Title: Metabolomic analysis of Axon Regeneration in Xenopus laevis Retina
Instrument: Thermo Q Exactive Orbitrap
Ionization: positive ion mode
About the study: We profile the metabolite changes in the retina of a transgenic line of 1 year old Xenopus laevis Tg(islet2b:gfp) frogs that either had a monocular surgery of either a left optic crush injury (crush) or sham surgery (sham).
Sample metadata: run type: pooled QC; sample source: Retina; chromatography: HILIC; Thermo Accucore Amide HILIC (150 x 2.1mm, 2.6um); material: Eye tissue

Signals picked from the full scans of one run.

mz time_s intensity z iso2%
468.4405 101 1.9e5 1 -
394.3522 101 1.9e5 - -
443.3337 101 1.8e5 - -
319.2952 101 1.8e5 - -
312.2892 101 1.8e5 - -
114.1279 101 1.8e5 - -
416.2274 101 1.7e5 - -
90.0918 101 1.7e5 - -
482.4045 101 1.7e5 - -
452.3214 101 1.7e5 - -
167.1541 101 1.6e5 - -
320.2943 101 1.6e5 - -
415.3024 101 1.6e5 - -
453.1668 101 1.5e5 - -
438.3783 101 1.5e5 - -
299.1209 101 1.5e5 - -
399.2501 101 1.5e5 - -
233.0783 101 1.5e5 - -
141.1021 101 1.5e5 - -
283.3185 101 1.5e5 - -
317.0488 101 1.4e5 - -
284.3198 101 1.4e5 - -
219.0949 101 1.4e5 - -
400.3052 101 1.4e5 - -
625.3914 101 1.4e5 1 -
338.1492 101 1.4e5 - -
509.2868 101 1.3e5 - -
457.2765 101 1.3e5 - -
372.2586 101 1.3e5 - -
424.3626 101 1.3e5 - -
708.5105 101 1.3e5 1 -
405.2605 101 1.3e5 - -
391.1928 101 1.3e5 - -
459.3285 101 1.3e5 - -
206.1021 101 1.3e5 - -
283.1748 101 1.2e5 - -
347.3133 101 1.2e5 - -
543.2480 101 1.2e5 - -
399.3075 101 1.2e5 - -
190.0862 101 1.2e5 - -
410.3470 101 1.2e5 - -
473.3442 101 1.1e5 - -
289.1408 101 1.1e5 - -
118.0864 101 1.1e5 - -
612.3679 101 1.1e5 - -
396.3316 101 1.1e5 - -
354.2845 101 1.1e5 - -
195.1491 101 1.0e5 - -
429.3181 101 1.0e5 - -
118.1228 101 1.0e5 - -
371.2763 101 1.0e5 - -
454.3731 101 1.0e5 - -
174.1851 101 9.6e4 - -
439.2217 101 9.6e4 - -
301.2158 101 9.5e4 - -
659.5825 101 9.1e4 - -
560.3271 101 9.0e4 - -
531.3863 101 9.0e4 - -
445.3127 101 8.9e4 - -
265.0845 101 8.9e4 - -
385.2919 101 8.9e4 - -
440.3575 101 8.8e4 - -
574.9105 101 8.7e4 - -
374.3412 101 8.6e4 - -
580.1640 101 8.5e4 - -
228.2320 101 8.5e4 - -
302.2839 101 8.1e4 - -
633.2970 101 8.0e4 - -
401.2869 101 7.9e4 - -
295.0785 101 7.8e4 - -
272.2943 101 7.6e4 - -
517.3703 101 7.6e4 - -
234.2043 101 7.6e4 - -
352.3053 101 7.5e4 - -
480.2893 101 7.4e4 - -
472.3626 101 7.1e4 - -
551.3544 101 7.0e4 - -
421.0475 101 7.0e4 - -
334.2866 101 7.0e4 - -
611.3547 101 6.9e4 - -
309.2266 101 6.8e4 - -
87.0922 102 1.2e6 - -
597.3392 102 2.9e5 1 -
121.0164 102 2.4e5 - -
497.2352 102 2.4e5 1 -
533.3870 102 1.9e5 - -
487.3599 102 1.8e5 - -
449.3479 102 1.5e5 - -
81.9884 102 1.4e5 - -
665.4655 102 1.3e5 - -
703.3787 102 9.9e4 - -
97.0764 102 9.2e4 - -
378.1974 102 9.1e4 - -
709.4920 102 9.0e4 - -
389.2503 102 8.7e4 - -
540.4460 102 7.3e4 - -
503.3543 102 6.8e4 - -
297.2463 109 7.5e4 - -
318.2918 111 1.3e6 - -
102.0917 111 1.1e6 - -
